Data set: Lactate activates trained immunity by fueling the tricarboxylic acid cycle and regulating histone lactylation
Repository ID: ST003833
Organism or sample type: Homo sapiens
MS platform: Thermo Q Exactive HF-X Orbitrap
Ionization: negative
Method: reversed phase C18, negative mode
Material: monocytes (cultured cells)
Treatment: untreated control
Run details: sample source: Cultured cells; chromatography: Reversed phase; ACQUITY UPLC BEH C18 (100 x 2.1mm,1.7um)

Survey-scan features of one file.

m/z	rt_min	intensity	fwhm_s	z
547.440	9.03	2.3e3	3	-
470.169	9.03	2.1e3	20	-
605.188	9.03	2.1e3	6	-
626.313	9.03	2.1e3	7	-
532.909	9.03	1.8e3	5	-
459.274	9.04	1.5e4	3	1
437.255	9.04	1.4e4	5	1
396.934	9.04	1.1e4	7	-
437.292	9.04	7.2e3	3	-
527.261	9.04	6.7e3	3	-
492.916	9.04	5.5e3	6	-
415.271	9.04	5.0e3	4	-
553.147	9.04	3.7e3	5	-
497.198	9.04	3.3e3	2	-
573.457	9.04	3.3e3	2	-
409.262	9.04	3.1e3	13	-
479.243	9.04	3.0e3	2	-
403.213	9.04	2.7e3	5	-
565.221	9.04	2.5e3	6	-
427.263	9.04	2.5e3	3	-
580.307	9.04	2.5e3	3	-
530.866	9.04	2.4e3	18	-
520.911	9.04	2.4e3	5	-
408.251	9.04	2.4e3	7	-
446.928	9.04	2.2e3	5	-
446.907	9.04	2.2e3	4	-
408.932	9.04	2.1e3	5	-
598.855	9.04	2.0e3	5	-
608.322	9.04	2.0e3	6	-
435.241	9.04	2.0e3	5	-
530.893	9.04	1.9e3	6	-
390.294	9.04	1.9e3	9	-
427.271	9.04	1.9e3	4	-
390.893	9.04	1.9e3	7	-
449.246	9.04	1.9e3	5	-
408.287	9.04	1.8e3	8	-
539.262	9.04	1.8e3	3	-
393.185	9.04	1.4e4	3	1
489.135	9.04	4.8e3	4	1
614.179	9.04	3.7e3	8	-
469.230	9.04	2.6e3	36	-
451.271	9.04	2.6e3	3	-
497.349	9.04	2.3e3	6	-
421.188	9.04	2.0e3	3	-
579.447	9.05	5.9e3	3	-
579.131	9.05	5.1e3	12	-
399.276	9.05	3.6e3	4	-
606.343	9.05	3.1e3	10	-
610.340	9.05	2.5e3	4	-
435.222	9.05	2.4e3	6	-
564.182	9.05	2.3e3	5	-
627.134	9.05	2.3e3	4	-
586.348	9.05	2.2e3	5	-
621.137	9.05	2.1e3	6	-
495.178	9.05	2.0e3	5	-
433.281	9.05	1.9e3	5	-
569.174	9.06	1.5e4	5	1
615.181	9.06	1.5e4	7	1
469.175	9.06	1.1e4	5	1
537.162	9.06	7.9e3	9	1
637.163	9.06	7.2e3	5	1
541.178	9.06	5.0e3	4	-
603.038	9.06	4.7e3	9	-
485.160	9.06	4.6e3	4	-
609.166	9.06	4.6e3	3	-
543.311	9.06	4.0e3	3	-
605.151	9.06	3.4e3	7	-
559.145	9.06	3.3e3	3	-
421.206	9.06	3.2e3	6	-
496.194	9.06	3.2e3	3	-
636.430	9.06	2.6e3	5	-
585.268	9.06	2.0e3	3	-
501.185	9.07	1.8e4	7	1
443.154	9.07	7.2e3	12	-
463.178	9.07	6.5e3	3	-
647.118	9.07	4.8e3	8	-
427.190	9.07	4.5e3	4	-
399.233	9.07	4.2e3	11	-
484.157	9.07	4.1e3	6	-
429.302	9.07	3.9e3	3	-
637.414	9.07	3.3e3	6	-
433.198	9.07	2.9e3	8	-
512.144	9.07	2.7e3	3	-
465.213	9.07	2.5e3	9	-
425.196	9.07	2.4e3	3	-
469.222	9.07	2.3e3	10	-
563.167	9.07	1.8e3	3	-
601.489	9.08	6.9e3	10	-
455.234	9.08	3.0e3	8	-
441.227	9.08	2.7e3	9	-
427.134	9.08	2.3e3	2	-
407.230	9.08	1.9e3	9	-
403.226	9.09	1.6e4	4	1
569.463	9.09	5.7e3	3	1
603.505	9.09	5.2e3	3	-
604.507	9.09	3.7e3	3	-
539.158	9.09	3.0e3	10	-
441.265	9.09	2.4e3	5	-
499.230	9.10	5.5e3	6	1
565.389	9.10	4.4e3	3	-
603.133	9.10	3.3e3	4	-
407.204	9.10	3.3e3	3	-
623.475	9.10	2.9e3	6	-
447.099	9.10	2.9e3	2	-
586.318	9.10	2.7e3	4	-
586.168	9.10	2.4e3	5	-
475.308	9.10	2.3e3	25	-
619.402	9.10	2.2e3	2	-
519.119	9.10	2.2e3	4	-
592.269	9.10	2.0e3	7	-
613.090	9.10	1.9e3	2	-
409.125	9.11	1.6e4	3	1
613.163	9.11	1.0e4	4	1
499.315	9.11	8.6e3	3	1
460.157	9.11	7.0e3	3	-
472.194	9.11	7.0e3	4	-
612.430	9.11	6.3e3	4	1
547.343	9.11	4.2e3	3	-
439.230	9.11	4.0e3	3	-
645.474	9.11	3.9e3	2	1
445.102	9.11	3.8e3	3	-
439.120	9.11	3.3e3	3	-
613.449	9.11	3.0e3	2	-
619.134	9.11	2.6e3	3	-
489.184	9.11	2.2e3	3	-
496.306	9.11	1.8e3	4	-
537.141	9.11	1.8e3	3	-
635.396	9.12	1.9e4	3	1
419.153	9.12	1.5e4	3	1
513.162	9.12	1.4e4	4	1
487.141	9.12	1.3e4	4	1
439.178	9.12	1.1e4	3	1
461.160	9.12	9.8e3	3	1
555.129	9.12	8.6e3	4	1
517.178	9.12	7.9e3	4	-
397.206	9.12	7.4e3	4	-
403.190	9.12	6.7e3	3	-
453.194	9.12	6.5e3	3	-
529.147	9.12	6.1e3	4	1
501.323	9.12	4.6e3	3	-
418.237	9.12	4.1e3	3	-
467.157	9.12	4.0e3	5	-
441.213	9.12	4.0e3	3	-
402.151	9.12	3.9e3	3	-
415.211	9.12	3.7e3	3	-
597.136	9.12	3.7e3	3	-
471.178	9.12	3.7e3	3	-
449.187	9.12	3.6e3	2	-
485.291	9.12	2.8e3	3	-
539.164	9.12	2.8e3	6	-
507.217	9.12	2.4e3	3	-
439.187	9.12	2.4e3	3	-
454.232	9.12	2.3e3	3	-
513.209	9.12	2.3e3	7	-
554.312	9.12	2.2e3	3	-
630.346	9.12	1.1e4	9	1
581.151	9.12	7.5e3	4	1
585.166	9.12	7.4e3	4	-
623.118	9.12	7.2e3	4	-
637.448	9.12	6.0e3	6	-
535.144	9.12	5.5e3	4	-
613.415	9.12	3.4e3	3	1
540.181	9.12	3.3e3	5	-
572.247	9.12	3.2e3	4	-
635.433	9.12	2.8e3	2	-
458.288	9.12	2.8e3	3	-
567.218	9.12	2.4e3	4	-
610.280	9.12	2.3e3	4	-
643.173	9.12	2.2e3	2	-
469.246	9.12	2.2e3	3	-
485.214	9.12	2.1e3	3	-
543.293	9.13	7.2e3	10	-
478.295	9.13	7.0e3	4	1
495.291	9.13	6.8e3	3	1
626.493	9.13	3.0e3	4	-
483.319	9.13	2.7e3	3	-
423.202	9.13	2.3e3	4	-
479.243	9.14	8.1e3	3	-
432.280	9.14	7.0e3	5	1
517.130	9.14	4.9e3	7	-
398.267	9.14	4.5e3	3	-
489.308	9.14	3.0e3	4	-
596.264	9.14	2.8e3	3	-
518.181	9.14	1.9e3	4	-
632.361	9.15	2.5e3	10	-
497.298	9.15	2.3e3	5	-
513.330	9.16	1.4e4	3	1
475.262	9.16	3.8e3	3	1
591.227	9.16	3.3e3	6	-
499.307	9.16	2.9e3	3	-
559.289	9.16	2.1e3	11	-
465.174	9.16	2.0e3	28	-
603.180	9.16	1.8e3	27	-
445.240	9.16	1.8e3	3	-
481.219	9.17	1.6e4	11	1
514.258	9.17	1.6e4	3	1
419.052	9.17	1.3e4	3	1
545.186	9.17	1.2e4	25	1
602.312	9.17	1.1e4	3	1
392.257	9.17	1.1e4	34	-
469.167	9.17	9.9e3	20	-
424.929	9.17	9.0e3	17	-
403.203	9.17	8.4e3	7	-
431.204	9.17	8.0e3	8	-
544.305	9.17	7.9e3	5	1
584.262	9.17	7.7e3	4	-
553.332	9.17	7.5e3	3	-
394.153	9.17	6.0e3	3	-
445.150	9.17	5.9e3	2	-
464.921	9.17	5.4e3	4	-
492.916	9.17	5.1e3	5	-
452.924	9.17	5.0e3	6	-
412.308	9.17	4.7e3	11	-
436.926	9.17	4.4e3	3	-
423.278	9.17	3.8e3	25	-
449.256	9.17	3.6e3	7	-
490.900	9.17	3.6e3	5	-
556.307	9.17	3.5e3	4	-
608.359	9.17	3.5e3	4	-
612.334	9.17	3.1e3	4	-
461.312	9.17	3.1e3	25	-
635.192	9.17	2.7e3	5	-
429.286	9.17	2.7e3	12	-
513.137	9.17	2.3e3	3	-
445.248	9.17	2.3e3	8	-
605.188	9.17	2.3e3	6	-
525.235	9.17	2.2e3	7	-
617.197	9.17	2.2e3	10	-
414.900	9.17	2.2e3	22	-
451.271	9.17	2.1e3	4	-
567.180	9.17	2.1e3	4	-
394.264	9.17	2.1e3	10	-
397.237	9.17	2.0e3	2	-
462.905	9.17	2.0e3	4	-
430.155	9.17	1.9e3	5	-
438.243	9.17	1.9e3	5	-
446.928	9.17	1.8e3	2	-
452.279	9.17	1.8e3	6	-
394.918	9.17	1.8e3	4	-
607.311	9.18	4.4e3	3	-
499.191	9.18	3.9e3	5	-
442.293	9.18	3.5e3	3	-
534.284	9.18	2.9e3	3	-
571.190	9.18	2.4e3	9	-
550.209	9.18	1.8e3	10	-
583.258	9.19	5.5e3	2	-
548.194	9.19	4.7e3	5	-
594.289	9.19	3.2e3	5	-
637.163	9.19	2.8e3	4	-
390.893	9.19	2.0e3	4	-
435.242	9.19	1.9e3	8	-
458.313	9.19	1.6e4	7	1
615.181	9.19	7.3e3	4	1
569.174	9.19	5.5e3	4	-
469.175	9.19	5.0e3	4	-
403.185	9.19	4.6e3	4	-
446.238	9.19	3.0e3	7	-
403.134	9.19	2.8e3	2	-
617.055	9.19	2.8e3	6	-
559.403	9.19	2.7e3	3	-
443.154	9.19	2.5e3	2	-
402.233	9.19	2.3e3	4	-
502.189	9.19	2.2e3	2	-
471.171	9.19	2.0e3	2	-
558.286	9.20	7.8e3	8	-
526.300	9.20	7.1e3	4	1
545.461	9.20	5.2e3	4	1
499.142	9.20	3.8e3	38	-
559.442	9.20	3.5e3	4	-
429.210	9.20	3.4e3	2	-
552.464	9.20	2.4e3	12	-
511.141	9.20	2.3e3	3	-
496.194	9.20	2.2e3	3	-
490.258	9.20	2.0e3	5	-
491.249	9.20	1.8e3	7	-
505.103	9.21	4.7e3	4	-
510.284	9.21	4.5e3	6	-
393.250	9.21	4.2e3	23	-
455.318	9.21	3.2e3	5	-
573.092	9.21	2.9e3	7	-
439.112	9.21	2.7e3	6	-
503.201	9.21	2.4e3	12	-
613.490	9.21	2.3e3	4	-
390.274	9.21	2.1e3	3	-
603.372	9.21	2.0e3	4	-
509.115	9.21	1.9e3	5	-
431.194	9.21	1.9e3	9	-
422.219	9.21	1.9e3	4	-
433.219	9.22	1.6e4	4	1
487.137	9.22	1.2e4	5	1
645.330	9.22	1.1e4	4	1
555.125	9.22	1.0e4	4	-
578.312	9.22	7.7e3	4	1
501.207	9.22	6.7e3	4	-
437.116	9.22	6.3e3	4	-
430.222	9.22	6.0e3	9	-
431.119	9.22	5.8e3	4	-
479.301	9.22	5.4e3	5	-
631.405	9.22	3.8e3	2	-
584.123	9.22	3.0e3	6	-
525.087	9.22	2.3e3	5	-
569.195	9.22	2.0e3	2	-
457.100	9.22	2.0e3	4	-
431.171	9.22	1.9e3	4	-
477.108	9.22	1.8e3	5	-
445.297	9.23	6.7e3	4	1
527.129	9.23	2.9e3	6	-
616.331	9.23	2.6e3	5	-
623.348	9.23	2.4e3	2	-
476.159	9.23	2.4e3	31	-
415.264	9.23	2.3e3	8	-
499.106	9.23	2.2e3	3	-
554.312	9.23	2.1e3	4	-
441.127	9.23	1.8e3	3	-
611.511	9.23	3.5e3	4	-
423.183	9.23	3.4e3	5	-
475.285	9.23	2.9e3	3	-
505.242	9.23	2.8e3	5	-
595.118	9.23	2.4e3	7	-
402.244	9.23	2.3e3	2	-
576.252	9.23	2.3e3	5	-
407.246	9.24	1.8e4	3	1
505.258	9.24	1.8e4	4	1
437.255	9.24	1.6e4	3	1
583.120	9.24	1.3e4	5	-
549.206	9.24	6.9e3	10	-
596.265	9.24	6.2e3	4	1
641.521	9.24	6.0e3	7	1
543.258	9.24	4.5e3	3	-
577.334	9.24	3.6e3	3	-
430.282	9.24	3.3e3	3	-
569.463	9.24	3.3e3	2	-
618.300	9.24	3.2e3	5	-
455.236	9.24	2.9e3	3	-
484.231	9.24	2.8e3	9	-
435.205	9.24	2.6e3	2	-
429.302	9.24	2.5e3	2	-
627.337	9.24	2.4e3	5	-
521.087	9.24	2.3e3	4	-
463.231	9.24	2.2e3	17	-
450.168	9.24	2.0e3	8	-
485.279	9.24	1.9e3	10	-
569.328	9.25	1.9e4	4	1
457.219	9.25	1.9e4	4	1
478.295	9.25	1.4e4	4	-
536.300	9.25	7.3e3	3	-
390.235	9.25	6.4e3	4	-
447.297	9.25	6.3e3	30	-
525.207	9.25	6.0e3	4	-
394.272	9.25	5.5e3	17	-
568.307	9.25	5.5e3	4	1
492.320	9.25	5.5e3	2	-
406.222	9.25	4.4e3	3	-
593.196	9.25	3.3e3	5	-
427.227	9.25	3.0e3	3	-
471.336	9.25	2.8e3	2	-
447.191	9.25	2.5e3	2	-
397.297	9.25	2.2e3	5	-
608.263	9.27	1.6e4	3	1
405.188	9.27	1.1e4	4	1
587.241	9.27	7.2e3	4	-
473.175	9.27	6.9e3	3	-
615.506	9.27	6.8e3	4	-
515.302	9.27	6.6e3	3	-
635.511	9.27	5.8e3	4	-
436.300	9.27	4.0e3	21	-
475.203	9.27	4.0e3	23	-
433.259	9.27	3.3e3	6	-
583.479	9.27	3.0e3	4	-
479.285	9.27	2.8e3	4	-
463.272	9.27	2.6e3	16	-
608.445	9.27	2.5e3	5	-
390.294	9.27	2.4e3	22	-
615.469	9.27	2.4e3	4	-
605.463	9.27	2.4e3	5	-
422.913	9.27	2.2e3	13	-
514.296	9.27	1.8e3	3	-
457.275	9.28	1.9e4	3	1
569.275	9.28	1.7e4	4	1
494.290	9.28	1.5e4	4	1
478.202	9.28	1.2e4	23	-
580.306	9.28	1.1e4	4	1
422.304	9.28	8.4e3	35	-
408.222	9.28	7.9e3	3	1
493.252	9.28	7.9e3	2	1
453.188	9.28	6.6e3	3	-
503.280	9.28	6.5e3	4	-
606.247	9.28	6.3e3	4	-
582.343	9.28	5.4e3	5	-
417.191	9.28	4.8e3	39	-
566.312	9.28	4.1e3	3	-
402.191	9.28	3.9e3	3	-
612.401	9.28	3.8e3	3	-
503.339	9.28	3.6e3	6	-
401.132	9.28	3.5e3	13	-
567.204	9.28	2.9e3	23	-
573.457	9.28	2.7e3	6	-
635.192	9.28	2.6e3	11	-
446.928	9.28	2.2e3	11	-
490.900	9.28	1.9e3	4	-
